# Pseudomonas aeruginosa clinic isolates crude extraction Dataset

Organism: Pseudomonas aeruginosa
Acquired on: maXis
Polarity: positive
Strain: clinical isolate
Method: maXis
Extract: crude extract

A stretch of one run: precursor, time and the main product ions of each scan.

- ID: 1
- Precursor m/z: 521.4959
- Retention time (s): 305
|Ion m/z|Relative|
|:-:|:-:|
|260.155|100|
|261.162|35|
|442.474|24|
|507.486|23|
|360.181|21|
|498.478|17|
|489.480|16|
|395.482|15|
|282.141|14|
|451.482|14|
|480.972|14|
|244.161|13|
|424.469|13|
|262.162|13|
|245.167|12|
|473.178|12|
|414.693|11|
|515.215|11|
|207.038|11|
|150.963|10|
|498.992|10|
|213.119|10|

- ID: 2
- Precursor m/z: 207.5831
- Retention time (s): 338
|Ion m/z|Relative|
|:-:|:-:|
|153.030|100|
|156.969|94|
|132.039|90|
|107.081|82|
|106.122|69|
|167.042|64|
|161.066|63|
|201.122|62|
|182.987|61|
|203.993|61|
|138.965|60|
|148.944|59|
|153.089|58|
|152.065|57|
|152.979|57|
|173.026|56|
|175.067|56|
|112.054|55|
|192.956|55|
|158.965|53|
|163.964|53|
|146.052|52|

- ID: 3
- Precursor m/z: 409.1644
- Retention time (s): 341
|Ion m/z|Relative|
|:-:|:-:|
|409.162|100|
|339.211|43|
|321.200|41|
|332.850|16|
|340.217|16|
|316.842|14|
|350.860|11|
|352.871|11|
|342.849|10|
|357.223|9|
|234.986|9|
|407.294|9|
|223.927|9|
|271.133|9|
|215.991|9|
|305.363|8|
|369.160|8|
|253.009|8|
|322.218|8|
|310.374|8|
|167.174|8|
|274.129|8|

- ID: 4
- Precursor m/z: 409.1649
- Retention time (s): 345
|Ion m/z|Relative|
|:-:|:-:|
|409.163|100|
|339.214|44|
|321.201|27|
|322.209|19|
|340.215|19|
|256.878|16|
|267.915|15|
|334.850|11|
|357.215|11|
|292.896|11|
|352.867|11|
|392.856|10|
|341.222|10|
|162.148|9|
|362.980|9|
|303.211|9|
|325.094|8|
|320.823|8|
|358.236|8|
|255.032|8|
|346.668|8|
|237.097|8|

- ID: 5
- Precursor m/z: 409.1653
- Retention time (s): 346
|Ion m/z|Relative|
|:-:|:-:|
|409.166|100|
|339.211|56|
|321.203|53|
|334.864|27|
|357.222|25|
|341.220|21|
|370.872|14|
|158.957|12|
|291.136|12|
|324.062|11|
|269.905|11|
|311.363|11|
|146.043|11|
|246.147|10|
|318.852|10|
|229.042|10|
|324.001|10|
|326.110|10|
|261.071|10|
|283.027|10|
|352.854|10|
|125.993|10|

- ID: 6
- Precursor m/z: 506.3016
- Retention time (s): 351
|Ion m/z|Relative|
|:-:|:-:|
|506.303|100|
|210.072|20|
|449.230|20|
|295.219|18|
|212.089|13|
|211.078|11|
|277.206|10|
|491.281|8|
|236.088|7|
|197.063|5|
|492.278|5|
|493.286|4|
|296.226|4|
|450.231|4|
|297.151|4|
|293.155|4|
|405.001|3|
|218.110|3|
|478.759|3|
|321.207|3|
|235.150|3|
|343.915|3|

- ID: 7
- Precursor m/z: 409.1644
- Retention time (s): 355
|Ion m/z|Relative|
|:-:|:-:|
|409.167|100|
|321.202|71|
|339.211|57|
|316.835|28|
|357.226|19|
|274.885|16|
|370.870|16|
|223.111|16|
|345.809|16|
|400.208|16|
|214.910|15|
|287.135|15|
|357.153|15|
|213.929|15|
|382.977|14|
|168.170|14|
|175.976|14|
|129.075|14|
|174.999|14|
|364.126|14|
|261.148|13|
|292.897|13|

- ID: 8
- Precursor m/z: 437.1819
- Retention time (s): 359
|Ion m/z|Relative|
|:-:|:-:|
|437.182|100|
|308.899|28|
|396.876|26|
|385.185|23|
|350.869|22|
|333.871|20|
|226.095|19|
|299.892|19|
|372.174|19|
|391.312|19|
|269.040|18|
|378.864|18|
|107.072|17|
|304.989|17|
|339.359|17|
|387.337|17|
|395.257|17|
|211.148|17|
|290.881|16|
|143.058|16|
|229.120|16|
|395.198|16|

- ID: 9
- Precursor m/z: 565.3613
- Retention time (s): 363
|Ion m/z|Relative|
|:-:|:-:|
|294.175|100|
|295.178|17|
|292.158|10|
|312.186|8|
|272.194|7|
|296.183|4|
|273.198|2|
|294.119|2|
|293.163|2|
|313.189|2|
|289.192|1|
|288.189|1|
|270.183|1|
|290.995|1|
|294.226|1|

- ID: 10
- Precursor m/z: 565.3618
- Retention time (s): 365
|Ion m/z|Relative|
|:-:|:-:|
|294.175|100|
|295.177|37|
|272.193|33|
|298.208|31|
|296.191|26|
|289.196|17|
|288.189|11|
|312.182|11|
|290.192|9|
|142.861|9|
|291.195|9|
|154.894|8|
|323.211|8|
|205.253|7|
|270.172|7|
|319.275|7|
|447.158|7|
|288.217|6|
|451.480|6|
|330.868|6|
|231.934|6|
|248.057|6|

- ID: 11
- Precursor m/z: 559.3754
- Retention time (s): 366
|Ion m/z|Relative|
|:-:|:-:|
|272.193|100|
|288.186|82|
|273.196|17|
|270.178|16|
|289.191|13|
|286.172|6|
|271.176|5|
|286.211|5|
|298.209|4|
|388.891|4|
|260.159|3|
|290.192|3|
|218.013|3|
|298.169|3|
|462.997|3|
|126.943|3|
|221.137|3|
|339.044|3|
|316.317|3|
|274.195|3|
|395.472|3|
|424.664|3|

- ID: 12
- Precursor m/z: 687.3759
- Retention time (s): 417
|Ion m/z|Relative|
|:-:|:-:|
|687.376|100|
|307.146|58|
|684.419|22|
|358.360|19|
|543.268|15|
|315.102|13|
|396.260|12|
|588.126|12|
|326.239|12|
|685.124|11|
|129.052|10|
|308.154|10|
|395.266|10|
|436.160|10|
|327.246|10|
|314.202|9|
|617.730|9|
|245.025|9|
|379.005|9|
|345.650|9|
|318.866|9|
|397.279|9|

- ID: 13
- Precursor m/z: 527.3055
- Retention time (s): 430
|Ion m/z|Relative|
|:-:|:-:|
|527.304|100|
|357.177|66|
|381.250|61|
|211.122|60|
|358.188|19|
|382.249|18|
|411.188|13|
|270.178|11|
|198.089|11|
|509.297|11|
|242.143|11|
|385.181|11|
|512.316|10|
|525.341|10|
|341.116|10|
|272.194|9|
|352.247|8|
|510.303|8|
|256.909|7|
|106.982|7|
|467.213|7|
|262.980|7|

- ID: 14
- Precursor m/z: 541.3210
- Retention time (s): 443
|Ion m/z|Relative|
|:-:|:-:|
|541.321|100|
|395.266|65|
|211.125|35|
|357.179|35|
|371.193|11|
|225.140|10|
|396.269|10|
|395.481|7|
|358.183|6|
|284.158|5|
|187.052|5|
|507.288|5|
|270.272|5|
|372.192|5|
|169.043|4|
|377.466|4|
|507.479|4|
|539.352|4|
|412.198|4|
|442.470|3|
|524.325|3|
|386.459|3|

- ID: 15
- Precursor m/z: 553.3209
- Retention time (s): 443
|Ion m/z|Relative|
|:-:|:-:|
|553.321|100|
|357.178|52|
|407.267|51|
|211.124|24|
|323.065|10|
|272.192|9|
|242.147|8|
|169.044|8|
|408.279|8|
|423.194|8|
|358.184|7|
|212.127|6|
|260.156|6|
|182.055|6|
|285.143|5|
|354.208|5|
|536.400|5|
|411.128|5|
|273.199|5|
|266.144|5|
|158.935|5|
|298.215|5|

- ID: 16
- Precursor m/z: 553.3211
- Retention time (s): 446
|Ion m/z|Relative|
|:-:|:-:|
|553.320|100|
|407.266|52|
|357.178|45|
|211.125|19|
|408.268|12|
|358.179|10|
|212.128|6|
|169.042|4|
|187.052|3|
|409.273|3|
|359.184|2|
|235.091|2|
|323.074|2|
|309.192|2|
|158.990|2|
|271.111|2|
|216.872|1|
|272.192|1|
|357.950|1|
|551.321|1|
|397.154|1|
|229.156|1|

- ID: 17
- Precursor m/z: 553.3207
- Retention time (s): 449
|Ion m/z|Relative|
|:-:|:-:|
|553.318|100|
|407.264|64|
|211.124|38|
|357.180|36|
|237.140|33|
|537.336|22|
|383.191|19|
|358.181|19|
|296.193|18|
|551.351|17|
|437.213|16|
|408.262|16|
|411.196|16|
|283.175|15|
|169.043|14|
|380.823|14|
|535.316|14|
|325.740|13|
|282.191|13|
|335.068|13|
|411.289|13|
|261.167|13|

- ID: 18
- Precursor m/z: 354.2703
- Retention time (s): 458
|Ion m/z|Relative|
|:-:|:-:|
|354.270|100|
|172.070|19|
|159.062|17|
|186.091|6|
|160.066|5|
|303.181|5|
|256.156|4|
|272.884|3|
|267.151|3|
|305.352|3|
|214.115|3|
|161.192|3|
|120.041|3|
|189.803|3|
|264.087|3|
|310.921|3|
|198.092|3|
|212.016|3|
|287.112|3|
|286.171|3|
|248.938|2|
|208.916|2|

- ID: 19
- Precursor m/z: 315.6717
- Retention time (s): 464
|Ion m/z|Relative|
|:-:|:-:|
|274.127|100|
|189.064|99|
|231.883|95|
|241.062|95|
|276.910|92|
|185.902|89|
|259.095|89|
|199.067|88|
|221.107|87|
|186.051|86|
|180.034|84|
|258.148|83|
|158.992|80|
|167.992|80|
|188.059|80|
|245.099|80|
|260.913|80|
|273.171|80|
|225.880|79|
|306.211|79|
|285.162|78|
|111.040|75|

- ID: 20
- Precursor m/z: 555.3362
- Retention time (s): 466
|Ion m/z|Relative|
|:-:|:-:|
|555.337|100|
|211.126|23|
|409.281|22|
|272.190|17|
|537.321|16|
|410.272|16|
|357.182|13|
|539.345|12|
|385.208|12|
|282.133|11|
|553.314|10|
|375.170|10|
|439.185|8|
|160.070|8|
|359.054|8|
|266.146|8|
|272.083|8|
|239.159|8|
|270.181|8|
|335.661|8|
|329.094|7|
|332.089|7|

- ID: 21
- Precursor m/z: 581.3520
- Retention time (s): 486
|Ion m/z|Relative|
|:-:|:-:|
|581.351|100|
|563.346|74|
|385.208|29|
|435.298|29|
|565.364|26|
|564.358|23|
|239.153|22|
|365.204|20|
|469.508|19|
|179.101|19|
|367.043|19|
|383.214|19|
|439.242|18|
|520.361|18|
|255.051|18|
|293.169|18|
|269.165|17|
|579.255|17|
|387.043|17|
|187.056|17|
|207.073|17|
|328.045|17|

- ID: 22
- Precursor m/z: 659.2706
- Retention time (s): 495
|Ion m/z|Relative|
|:-:|:-:|
|659.270|100|
|349.180|13|
|346.324|13|
|391.218|12|
|522.223|12|
|279.009|11|
|304.998|11|
|596.732|11|
|284.196|11|
|481.780|10|
|243.936|10|
|343.017|10|
|606.598|10|
|629.203|10|
|347.220|9|
|320.848|9|
|405.149|9|
|564.779|9|
|184.066|9|
|372.831|9|
|484.766|9|
|242.224|9|

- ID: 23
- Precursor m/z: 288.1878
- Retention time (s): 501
|Ion m/z|Relative|
|:-:|:-:|
|288.189|100|
|186.049|63|
|175.058|56|
|176.063|21|
|286.172|17|
|187.052|15|
|188.065|15|
|146.057|10|
|201.071|9|
|202.079|9|
|174.049|9|
|189.075|9|
|204.092|8|
|158.058|8|
|147.063|7|
|118.047|7|
|108.133|7|
|197.056|7|
|125.993|6|
|185.013|6|
|240.913|6|
|159.065|6|

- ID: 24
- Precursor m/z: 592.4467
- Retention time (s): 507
|Ion m/z|Relative|
|:-:|:-:|
|313.197|100|
|331.207|91|
|295.187|73|
|314.198|13|
|332.212|11|
|466.204|9|
|296.190|8|
|339.062|8|
|322.065|8|
|349.210|8|
|279.210|6|
|315.229|6|
|561.337|6|
|553.444|5|
|571.463|5|
|578.355|5|
|315.196|5|
|452.195|5|
|308.154|5|
|449.209|5|
|590.341|5|
|200.255|4|

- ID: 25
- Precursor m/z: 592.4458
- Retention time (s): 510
|Ion m/z|Relative|
|:-:|:-:|
|313.197|100|
|331.206|83|
|295.187|74|
|314.198|33|
|332.209|24|
|296.189|15|
|349.215|9|
|315.200|8|
|381.288|8|
|339.059|7|
|304.185|7|
|323.060|6|
|279.205|6|
|297.194|5|
|381.328|5|
|521.278|4|
|590.356|4|
|210.011|4|
|331.335|4|
|370.270|4|
|428.311|4|
|226.146|4|

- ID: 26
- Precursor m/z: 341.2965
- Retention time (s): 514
|Ion m/z|Relative|
|:-:|:-:|
|339.211|100|
|321.200|72|
|109.101|17|
|110.101|17|
|149.009|16|
|123.109|15|
|322.206|14|
|323.217|14|
|301.161|13|
|298.229|12|
|203.063|11|
|338.224|11|
|131.005|11|
|164.074|11|
|182.108|11|
|333.079|11|
|209.082|11|
|110.971|10|
|273.133|10|
|97.101|10|
|297.297|10|
|306.180|10|

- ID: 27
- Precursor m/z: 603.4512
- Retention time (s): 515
|Ion m/z|Relative|
|:-:|:-:|
|339.212|100|
|321.201|53|
|357.221|22|
|340.215|19|
|322.204|17|
|341.213|13|
|327.217|9|
|323.209|8|
|601.371|8|
|358.231|7|
|477.319|6|
|271.866|6|
|564.353|6|
|170.843|6|
|181.020|6|
|464.745|6|
|270.310|6|
|361.220|6|
|256.884|6|
|274.124|6|
|309.159|5|
|274.151|5|

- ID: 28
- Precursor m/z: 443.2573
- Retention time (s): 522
|Ion m/z|Relative|
|:-:|:-:|
|323.216|100|
|341.227|94|
|359.235|88|
|324.217|34|
|441.343|28|
|360.236|24|
|361.243|23|
|377.258|20|
|356.187|20|
|237.091|20|
|377.210|19|
|323.143|18|
|257.094|17|
|199.849|15|
|165.158|15|
|359.167|15|
|439.214|15|
|147.114|14|
|223.908|14|
|258.090|14|
|311.093|14|
|341.040|14|

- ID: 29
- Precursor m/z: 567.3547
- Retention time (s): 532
|Ion m/z|Relative|
|:-:|:-:|
|277.170|100|
|327.150|58|
|279.186|21|
|278.171|19|
|328.156|18|
|329.167|13|
|226.946|11|
|280.188|7|
|124.131|7|
|326.670|7|
|100.889|6|
|286.183|6|
|390.153|6|
|133.967|6|
|125.064|5|
|314.177|5|
|141.833|5|
|258.221|5|
|521.719|5|
|242.159|5|
|390.840|5|
|166.046|5|

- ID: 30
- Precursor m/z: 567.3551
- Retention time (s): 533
|Ion m/z|Relative|
|:-:|:-:|
|277.169|100|
|327.151|53|
|278.173|22|
|279.185|12|
|328.156|12|
|226.942|10|
|329.168|8|
|313.172|7|
|390.849|4|
|419.315|4|
|330.170|4|
|218.057|4|
|361.954|4|
|330.669|4|
|142.006|4|
|246.856|4|
|126.923|4|
|247.077|4|
|266.995|4|
|220.930|3|
|451.344|3|
|187.780|3|

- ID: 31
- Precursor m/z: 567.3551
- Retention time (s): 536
|Ion m/z|Relative|
|:-:|:-:|
|277.170|100|
|327.153|49|
|278.172|18|
|328.153|10|
|286.174|7|
|279.183|7|
|329.165|6|
|288.182|6|
|246.952|5|
|168.206|4|
|237.888|4|
|273.081|4|
|313.172|4|
|153.077|4|
|277.092|4|
|171.108|3|
|484.806|3|
|550.757|3|
|124.104|3|
|226.943|3|
|370.871|3|
|384.816|3|

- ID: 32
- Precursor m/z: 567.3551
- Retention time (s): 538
|Ion m/z|Relative|
|:-:|:-:|
|277.170|100|
|327.150|40|
|278.172|16|
|226.945|16|
|329.162|13|
|279.185|12|
|328.153|11|
|244.164|9|
|567.363|8|
|313.173|7|
|288.192|7|
|310.168|5|
|205.944|5|
|220.927|5|
|380.024|4|
|504.334|4|
|217.097|4|
|236.274|4|
|260.162|4|
|64.030|4|
|183.863|4|
|222.900|4|

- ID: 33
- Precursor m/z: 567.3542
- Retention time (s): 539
|Ion m/z|Relative|
|:-:|:-:|
|277.171|100|
|327.152|44|
|278.172|27|
|279.185|18|
|328.154|13|
|329.159|12|
|286.171|10|
|567.346|7|
|158.959|7|
|226.945|6|
|390.842|5|
|201.148|5|
|287.185|5|
|211.018|5|
|237.766|5|
|564.354|5|
|263.254|5|
|253.095|4|
|322.846|4|
|106.965|4|
|227.266|4|
|391.839|4|

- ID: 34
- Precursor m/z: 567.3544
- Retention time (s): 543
|Ion m/z|Relative|
|:-:|:-:|
|277.170|100|
|327.151|95|
|226.944|48|
|532.847|34|
|279.183|34|
|272.194|27|
|329.167|25|
|278.173|23|
|244.159|18|
|532.339|16|
|430.832|13|
|175.199|12|
|286.182|12|
|402.850|11|
|307.958|11|
|158.958|11|
|267.167|11|
|288.194|11|
|531.161|11|
|313.138|11|
|533.341|11|
|297.194|10|

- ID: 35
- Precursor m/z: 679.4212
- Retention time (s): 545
|Ion m/z|Relative|
|:-:|:-:|
|679.420|100|
|677.398|20|
|218.898|14|
|164.913|11|
|545.244|11|
|277.082|11|
|509.111|11|
|268.160|10|
|217.150|10|
|294.877|10|
|619.396|10|
|244.265|10|
|334.835|10|
|371.189|10|
|528.172|10|
|637.131|10|
|538.475|10|
|377.210|9|
|480.824|9|
|183.087|9|
|329.237|9|
|497.332|9|

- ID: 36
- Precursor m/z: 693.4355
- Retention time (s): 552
|Ion m/z|Relative|
|:-:|:-:|
|693.436|100|
|505.340|19|
|288.915|8|
|341.227|7|
|462.796|6|
|263.157|5|
|186.847|5|
|329.231|5|
|628.789|5|
|691.494|5|
|467.261|5|
|483.375|5|
|506.328|5|
|373.226|5|
|218.110|4|
|324.230|4|
|284.159|4|
|324.144|4|
|512.771|4|
|628.455|4|
|650.302|4|
|288.147|4|

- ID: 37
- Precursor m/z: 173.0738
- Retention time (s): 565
|Ion m/z|Relative|
|:-:|:-:|
|160.094|100|
|156.072|34|
|159.086|34|
|145.071|23|
|133.076|17|
|102.011|15|
|144.071|14|
|95.070|14|
|157.082|14|
|146.079|14|
|158.097|13|
|155.063|13|
|118.068|13|
|135.913|12|
|130.062|11|
|120.061|11|
|129.020|10|
|131.935|10|
|158.071|10|
|129.063|10|
|66.932|9|
|148.091|7|

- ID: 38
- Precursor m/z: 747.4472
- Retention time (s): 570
|Ion m/z|Relative|
|:-:|:-:|
|747.446|100|
|640.732|13|
|164.002|12|
|729.456|9|
|543.128|8|
|133.023|7|
|466.217|7|
|709.450|7|
|253.234|6|
|565.431|6|
|595.199|6|
|181.079|6|
|261.125|6|
|391.265|6|
|405.838|6|
|434.877|6|
|727.141|6|
|709.486|5|
|184.883|5|
|479.281|5|
|651.753|5|
|415.208|5|

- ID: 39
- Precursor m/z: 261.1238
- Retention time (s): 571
|Ion m/z|Relative|
|:-:|:-:|
|175.058|100|
|147.064|23|
|146.058|22|
|189.070|18|
|188.064|16|
|162.048|16|
|176.065|13|
|261.124|11|
|200.976|10|
|53.049|9|
|95.006|9|
|241.204|8|
|93.892|8|
|131.073|8|
|159.065|8|
|146.093|8|
|172.077|8|
|187.941|8|
|133.967|7|
|160.068|7|
|202.081|7|
|188.102|7|

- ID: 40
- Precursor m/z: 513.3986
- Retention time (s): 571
|Ion m/z|Relative|
|:-:|:-:|
|513.397|100|
|261.154|13|
|313.168|10|
|260.152|9|
|308.901|8|
|158.963|8|
|371.070|8|
|230.921|8|
|317.086|8|
|122.092|8|
|106.947|7|
|147.030|7|
|445.943|7|
|505.925|7|
|212.031|7|
|270.114|7|
|315.162|7|
|348.894|7|
|260.888|7|
|360.823|6|
|382.825|6|
|251.168|6|

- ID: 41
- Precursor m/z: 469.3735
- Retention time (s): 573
|Ion m/z|Relative|
|:-:|:-:|
|469.374|100|
|298.757|7|
|197.964|5|
|410.032|5|
|467.790|5|
|129.985|5|
|173.073|5|
|441.188|5|
|393.397|5|
|301.130|5|
|443.351|4|
|360.759|4|
|461.491|4|
|464.933|4|
|205.034|4|
|355.272|4|
|460.799|4|
|466.431|4|
|202.196|4|
|159.055|4|
|263.981|4|
|427.266|4|

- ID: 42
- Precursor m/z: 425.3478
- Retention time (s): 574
|Ion m/z|Relative|
|:-:|:-:|
|425.351|100|
|220.930|36|
|240.911|24|
|223.902|18|
|333.282|14|
|342.833|14|
|320.848|13|
|240.256|13|
|338.148|13|
|372.965|12|
|401.083|12|
|179.973|12|
|242.916|12|
|195.062|11|
|327.217|11|
|156.988|11|
|360.842|11|
|280.893|10|
|343.826|10|
|356.315|10|
|339.140|10|
|344.040|10|

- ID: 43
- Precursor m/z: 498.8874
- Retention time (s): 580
|Ion m/z|Relative|
|:-:|:-:|
|158.959|100|
|226.946|40|
|480.820|11|
|496.330|9|
|197.078|8|
|390.852|8|
|426.317|7|
|157.958|7|
|339.832|7|
|497.376|7|
|323.852|7|
|496.296|7|
|496.383|7|
|161.015|6|
|252.875|6|
|310.858|6|
|457.335|6|
|497.294|6|
|408.209|6|
|231.054|6|
|439.256|6|
|322.878|6|

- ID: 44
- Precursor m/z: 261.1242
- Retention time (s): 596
|Ion m/z|Relative|
|:-:|:-:|
|175.058|100|
|176.062|19|
|188.065|18|
|147.063|14|
|261.128|11|
|214.127|10|
|70.997|9|
|161.043|9|
|158.051|9|
|135.060|8|
|186.048|8|
|221.128|8|
|112.107|8|
|189.070|8|
|247.121|8|
|202.084|8|
|106.062|7|
|69.050|7|
|49.895|7|
|249.095|7|
|113.004|7|
|132.077|7|

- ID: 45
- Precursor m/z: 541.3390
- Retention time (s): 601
|Ion m/z|Relative|
|:-:|:-:|
|541.338|100|
|226.942|12|
|200.946|7|
|502.540|4|
|286.164|4|
|288.190|4|
|305.842|4|
|362.825|4|
|301.140|4|
|455.996|4|
|458.390|3|
|490.851|3|
|268.942|3|
|276.151|3|
|299.149|3|
|313.170|3|
|511.326|3|
|317.858|3|
|340.966|3|
|526.386|3|
|158.961|3|
|195.001|3|

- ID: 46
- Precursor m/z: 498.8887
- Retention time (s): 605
|Ion m/z|Relative|
|:-:|:-:|
|158.960|100|
|226.946|75|
|496.320|30|
|357.141|10|
|54.025|9|
|497.274|9|
|59.928|8|
|420.815|8|
|274.183|8|
|454.265|8|
|467.300|8|
|322.861|8|
|229.081|8|
|286.178|8|
|480.371|7|
|84.003|7|
|90.975|7|
|366.898|7|
|495.553|7|
|382.338|7|
|461.321|7|
|228.058|7|

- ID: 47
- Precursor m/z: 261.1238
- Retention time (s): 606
|Ion m/z|Relative|
|:-:|:-:|
|175.058|100|
|147.063|24|
|188.065|20|
|261.120|19|
|176.062|12|
|161.041|12|
|189.072|12|
|130.061|11|
|248.120|9|
|70.963|8|
|132.830|7|
|75.880|7|
|115.983|7|
|246.119|7|
|247.131|7|
|202.091|7|
|94.990|7|
|87.114|7|
|232.110|7|
|259.114|6|
|94.062|6|
|207.104|6|

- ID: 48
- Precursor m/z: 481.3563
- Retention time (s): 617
|Ion m/z|Relative|
|:-:|:-:|
|481.356|100|
|263.189|46|
|313.174|35|
|264.189|18|
|230.928|11|
|312.169|9|
|387.106|9|
|130.087|9|
|441.289|8|
|243.750|8|
|311.763|8|
|315.186|8|
|343.232|7|
|326.246|7|
|285.153|7|
|403.805|7|
|172.051|7|
|392.837|7|
|164.979|7|
|442.282|7|
|479.347|7|
|112.069|6|

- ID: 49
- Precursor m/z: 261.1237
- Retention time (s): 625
|Ion m/z|Relative|
|:-:|:-:|
|175.059|100|
|147.063|28|
|176.061|26|
|188.065|17|
|248.118|15|
|261.122|14|
|189.067|14|
|173.081|11|
|70.090|11|
|174.056|10|
|53.916|10|
|234.118|10|
|115.851|10|
|186.127|10|
|157.017|10|
|153.826|9|
|166.793|9|
|190.110|9|
|245.118|9|
|174.815|9|
|98.867|9|
|202.083|9|

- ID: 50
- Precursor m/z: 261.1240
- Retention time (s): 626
|Ion m/z|Relative|
|:-:|:-:|
|175.058|100|
|188.069|43|
|261.123|35|
|147.067|16|
|249.125|14|
|174.053|11|
|162.049|11|
|211.010|11|
|248.125|11|
|130.062|10|
|245.113|10|
|170.051|9|
|116.842|9|
|233.111|9|
|104.898|9|
|189.069|9|
|142.063|9|
|159.063|9|
|161.046|9|
|146.052|8|
|236.999|8|
|144.078|8|

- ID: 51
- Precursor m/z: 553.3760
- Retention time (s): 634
|Ion m/z|Relative|
|:-:|:-:|
|313.172|100|
|553.374|21|
|314.175|19|
|551.329|6|
|263.190|6|
|315.171|6|
|312.159|3|
|216.916|2|
|271.183|2|
|226.942|2|
|316.173|2|
|312.368|2|
|264.192|2|
|232.089|2|
|175.183|1|
|162.092|1|
|280.740|1|
|298.162|1|
|312.963|1|
|415.029|1|
|62.913|1|
|191.192|1|

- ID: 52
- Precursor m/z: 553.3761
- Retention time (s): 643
|Ion m/z|Relative|
|:-:|:-:|
|313.172|100|
|553.378|21|
|314.173|15|
|315.165|10|
|263.193|9|
|226.944|6|
|158.958|6|
|311.202|5|
|312.160|5|
|551.345|5|
|349.025|5|
|551.604|5|
|263.112|4|
|524.836|4|
|77.108|4|
|52.004|4|
|73.941|4|
|237.134|4|
|323.096|4|
|393.424|4|
|291.275|3|
|305.067|3|

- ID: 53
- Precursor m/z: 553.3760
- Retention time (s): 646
|Ion m/z|Relative|
|:-:|:-:|
|313.172|100|
|264.191|20|
|314.175|19|
|551.348|17|
|553.369|12|
|263.193|10|
|158.959|9|
|550.601|8|
|216.916|6|
|517.996|6|
|551.266|6|
|316.180|5|
|519.790|5|
|216.134|5|
|238.969|5|
|134.848|5|
|133.080|5|
|296.290|5|
|314.283|5|
|333.878|5|
|390.868|5|
|412.820|5|

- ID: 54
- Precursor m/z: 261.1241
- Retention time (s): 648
|Ion m/z|Relative|
|:-:|:-:|
|175.059|100|
|176.063|81|
|261.124|50|
|146.054|36|
|188.065|33|
|146.948|29|
|121.863|25|
|244.085|25|
|99.865|24|
|246.131|24|
|146.844|23|
|146.091|23|
|82.103|22|
|196.091|22|
|229.081|22|
|247.124|22|
|104.044|21|
|162.050|21|
|189.070|21|
|258.707|21|
|188.146|21|
|141.171|20|

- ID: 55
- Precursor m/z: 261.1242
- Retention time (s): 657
|Ion m/z|Relative|
|:-:|:-:|
|175.058|100|
|261.128|30|
|176.063|29|
|248.121|16|
|188.066|15|
|245.109|14|
|159.060|14|
|189.073|14|
|146.055|11|
|147.065|11|
|130.912|10|
|84.979|8|
|142.023|8|
|154.061|8|
|234.102|8|
|133.041|8|
|172.208|7|
|55.902|7|
|200.108|7|
|234.124|7|
|68.965|6|
|144.076|6|

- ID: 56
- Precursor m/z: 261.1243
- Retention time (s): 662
|Ion m/z|Relative|
|:-:|:-:|
|175.058|100|
|261.125|29|
|188.071|18|
|176.061|18|
|147.061|15|
|245.116|13|
|190.077|12|
|224.009|12|
|128.046|12|
|234.108|12|
|202.131|12|
|198.827|10|
|173.080|10|
|235.129|10|
|137.100|9|
|249.127|9|
|220.091|9|
|221.104|9|
|233.093|9|
|189.069|9|
|227.173|8|
|133.053|8|

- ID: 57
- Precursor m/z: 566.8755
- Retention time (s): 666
|Ion m/z|Relative|
|:-:|:-:|
|226.946|100|
|158.959|27|
|227.948|12|
|298.908|5|
|270.177|4|
|207.221|4|
|226.831|4|
|109.959|4|
|362.912|4|
|364.133|4|
|176.177|3|
|228.175|3|
|129.994|3|
|229.087|3|
|408.969|3|
|228.951|3|
|329.231|3|
|502.861|3|
|128.125|3|
|181.119|3|
|230.921|3|
|286.176|3|

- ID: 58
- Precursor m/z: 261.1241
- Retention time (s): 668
|Ion m/z|Relative|
|:-:|:-:|
|175.057|100|
|188.067|41|
|261.122|28|
|176.061|23|
|146.056|14|
|248.123|13|
|157.824|11|
|135.948|11|
|49.066|10|
|116.844|9|
|187.051|9|
|241.791|9|
|221.107|9|
|67.048|9|
|131.062|9|
|186.048|8|
|189.073|8|
|133.908|8|
|247.131|8|
|158.101|8|
|174.042|8|
|245.112|8|

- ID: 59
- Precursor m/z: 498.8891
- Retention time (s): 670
|Ion m/z|Relative|
|:-:|:-:|
|158.959|100|
|226.944|87|
|496.824|15|
|496.322|13|
|497.314|12|
|252.869|10|
|227.948|10|
|174.886|8|
|497.330|8|
|467.798|8|
|390.062|7|
|90.978|7|
|322.856|7|
|126.051|7|
|367.210|7|
|129.988|7|
|64.050|6|
|439.302|6|
|279.086|6|
|137.014|6|
|366.902|6|
|254.251|6|

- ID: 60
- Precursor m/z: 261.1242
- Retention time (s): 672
|Ion m/z|Relative|
|:-:|:-:|
|175.058|100|
|261.123|26|
|176.064|17|
|188.065|15|
|146.053|13|
|133.046|11|
|147.065|10|
|187.083|8|
|245.115|8|
|221.095|7|
|187.053|7|
|91.052|7|
|92.979|7|
|192.073|7|
|248.128|7|
|160.065|6|
|203.161|6|
|112.153|6|
|148.064|6|
|236.204|6|
|249.120|6|
|259.146|6|

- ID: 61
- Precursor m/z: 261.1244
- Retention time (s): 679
|Ion m/z|Relative|
|:-:|:-:|
|175.058|100|
|261.126|36|
|176.063|25|
|147.065|16|
|188.066|16|
|146.056|15|
|247.118|12|
|173.972|9|
|91.117|9|
|228.103|8|
|170.095|8|
|214.112|8|
|244.105|8|
|99.055|7|
|219.107|7|
|141.057|7|
|248.124|7|
|174.061|7|
|206.089|7|
|232.104|7|
|233.099|7|
|211.004|7|

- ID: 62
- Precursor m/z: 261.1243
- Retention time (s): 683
|Ion m/z|Relative|
|:-:|:-:|
|175.058|100|
|261.123|38|
|147.066|21|
|176.060|18|
|188.069|15|
|79.926|10|
|232.105|10|
|133.099|9|
|186.046|9|
|159.121|9|
|146.115|8|
|148.059|8|
|162.052|8|
|232.080|8|
|202.119|8|
|110.119|7|
|158.144|7|
|222.126|7|
|177.068|7|
|189.077|7|
|146.055|7|
|116.048|7|

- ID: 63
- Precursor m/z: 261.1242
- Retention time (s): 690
|Ion m/z|Relative|
|:-:|:-:|
|175.058|100|
|146.062|37|
|261.122|36|
|176.061|25|
|188.066|21|
|147.064|17|
|189.073|17|
|176.019|12|
|199.248|12|
|245.118|12|
|187.053|11|
|248.124|10|
|234.115|9|
|133.045|9|
|172.070|9|
|148.013|8|
|200.100|8|
|253.757|8|
|159.864|7|
|56.903|7|
|215.886|7|
|161.900|7|
